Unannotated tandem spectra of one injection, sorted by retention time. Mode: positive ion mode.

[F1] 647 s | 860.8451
{"peakList": {"561.5223": 38, "563.5381": 73, "575.5017": 25, "577.5120": 6, "587.5384": 100, "589.5526": 25, "601.5168": 9, "602.5234": 14, "603.5251": 17, "843.7790": 28}}

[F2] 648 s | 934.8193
{"peakList": {"74.1004": 5, "100.1124": 39, "339.2831": 4, "579.5378": 5, "589.5508": 13, "649.5170": 64, "650.5187": 7, "651.5331": 100, "653.5582": 6, "677.5487": 68, "917.8082": 6, "917.8386": 4, "917.8710": 6, "931.8201": 10}}

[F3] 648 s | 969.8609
{"peakList": {"670.5879": 7, "671.5831": 5, "672.6107": 4, "884.7730": 60, "934.7689": 3, "952.8167": 5, "952.8522": 3, "952.8752": 3, "969.8660": 100}}

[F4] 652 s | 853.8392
{"peakList": {"551.4993": 38, "552.5044": 65, "579.5305": 48, "580.5349": 100, "608.5676": 4}}

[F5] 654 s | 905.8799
{"peakList": {"576.5039": 6, "578.5192": 5, "603.5316": 57, "604.5356": 100, "605.5474": 57, "606.5503": 100, "607.5634": 14, "608.5662": 29, "631.5624": 4, "632.5663": 11, "888.8058": 7}}

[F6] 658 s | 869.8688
{"peakList": {"579.5298": 12, "580.5360": 54, "581.5391": 100, "582.5427": 80}}

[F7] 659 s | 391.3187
{"peakList": {"149.0231": 100, "167.0335": 12, "279.1583": 7}}

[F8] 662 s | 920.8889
{"peakList": {"88.1122": 10, "551.4988": 11, "577.5220": 39, "579.5276": 12, "605.5430": 57, "606.5540": 19, "607.5530": 33, "618.5502": 29, "619.5598": 64, "620.5669": 24, "621.5756": 100, "622.5776": 11, "647.5947": 53, "867.7690": 9}}

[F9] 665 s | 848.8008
{"peakList": {"240.2694": 5, "549.4849": 23, "549.5164": 10, "551.5045": 13, "563.5063": 29, "563.5391": 7, "565.5127": 6, "565.5317": 4, "575.5098": 37, "577.5154": 98, "591.5292": 100, "603.5136": 5}}

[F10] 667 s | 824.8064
{"peakList": {"537.5195": 10, "551.5333": 100, "565.5142": 5, "565.5499": 24, "579.5266": 6, "579.5682": 9, "807.7503": 5}}

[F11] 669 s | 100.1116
{"peakList": {"55.0571": 100, "58.0676": 7, "83.0868": 76, "100.1136": 91}}

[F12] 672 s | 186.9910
{"peakList": {"81.0707": 9, "104.9916": 56, "127.9597": 46, "145.0957": 6, "169.9657": 100, "186.9934": 84}}

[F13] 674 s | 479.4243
{"peakList": {"88.1130": 100, "89.1155": 23}}

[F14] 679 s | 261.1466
{"peakList": {"98.9762": 100, "99.9797": 40, "140.0021": 40, "141.0036": 23, "141.0377": 15, "158.9978": 22, "159.0330": 29, "159.9940": 14, "160.0348": 28, "201.0067": 19, "201.0579": 24, "201.0992": 23, "219.0487": 12, "242.9739": 20}}

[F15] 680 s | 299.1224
{"peakList": {"57.0727": 6, "57.0778": 5, "96.9516": 13, "130.9379": 85, "153.0104": 7, "180.9771": 11, "187.0012": 100, "238.9279": 12, "243.0621": 37, "299.1232": 50}}

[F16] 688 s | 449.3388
{"peakList": {"59.0623": 80, "102.1269": 6, "156.0774": 4, "352.1982": 4, "389.1360": 6, "432.2666": 6, "449.3374": 100}}

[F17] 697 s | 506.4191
{"peakList": {"88.1120": 39, "102.1265": 6, "116.1450": 100}}

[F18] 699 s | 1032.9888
{"peakList": {"88.1131": 10, "477.2302": 11, "729.4960": 3, "729.5258": 3, "950.8607": 4, "983.7764": 32, "997.7988": 5, "997.8497": 3, "999.7860": 12, "999.8063": 18, "1015.0132": 4, "1015.8408": 9, "1015.8776": 6, "1032.9807": 100}}

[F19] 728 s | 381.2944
{"peakList": {"88.1134": 5, "102.1279": 6, "127.0851": 1, "255.0137": 1, "260.9566": 11, "280.0977": 4, "280.2014": 1, "298.1438": 2, "320.9524": 6, "321.0041": 2, "321.1015": 3, "321.1237": 3, "362.9994": 2, "381.2969": 100}}

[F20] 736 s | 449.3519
{"peakList": {"59.0629": 100}}

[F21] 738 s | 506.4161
{"peakList": {"88.1124": 19, "116.1434": 100, "506.4172": 41}}

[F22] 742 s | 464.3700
{"peakList": {"74.0980": 65, "88.1134": 11, "207.0340": 3, "223.0609": 5, "341.0149": 3, "343.0143": 27, "429.0728": 3, "429.0921": 6, "431.0850": 23, "447.1176": 40, "464.3740": 100}}

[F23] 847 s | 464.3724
{"peakList": {"74.0980": 89, "88.1124": 12, "207.0305": 5, "223.0639": 6, "341.0132": 9, "342.0174": 4, "343.0179": 41, "381.2106": 4, "429.0823": 8, "431.0874": 35, "447.1117": 35, "447.3484": 5, "464.3750": 100}}

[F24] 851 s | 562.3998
{"peakList": {"88.1125": 26, "502.1121": 2, "545.3683": 2, "562.4003": 100}}

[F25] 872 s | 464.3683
{"peakList": {"74.0977": 74, "88.1122": 10, "147.0651": 4, "149.0206": 3, "207.0298": 4, "223.0619": 5, "324.9908": 5, "341.0199": 9, "343.0139": 21, "429.0979": 10, "431.0843": 20, "447.1151": 37, "447.3487": 3, "464.3732": 100}}

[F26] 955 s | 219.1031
{"peakList": {"54.9884": 6, "98.9757": 100, "158.9960": 14, "159.0322": 29}}

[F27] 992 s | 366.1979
{"peakList": {"88.1124": 57, "181.0608": 4, "201.0454": 9, "223.1057": 7, "263.0134": 5, "279.0933": 100, "366.2009": 40}}

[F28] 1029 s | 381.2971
{"peakList": {"88.1125": 4, "102.1287": 6, "103.1320": 2, "200.9721": 7, "216.9875": 4, "259.9321": 2, "260.9292": 4, "260.9567": 34, "261.0336": 6, "280.0920": 4, "298.9534": 2, "321.0116": 1, "321.0278": 1, "381.2979": 100}}

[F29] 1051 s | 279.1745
{"peakList": {"98.9759": 100, "149.0227": 26, "158.9956": 20, "159.0321": 70, "201.0458": 11, "219.0531": 18, "219.0891": 17}}

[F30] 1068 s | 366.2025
{"peakList": {"88.1129": 34, "181.0613": 4, "201.0438": 12, "223.1057": 11, "279.0935": 100, "282.1807": 7, "296.9138": 6, "366.2032": 44}}

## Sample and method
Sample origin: Homo sapiens
This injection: material: plasma
Data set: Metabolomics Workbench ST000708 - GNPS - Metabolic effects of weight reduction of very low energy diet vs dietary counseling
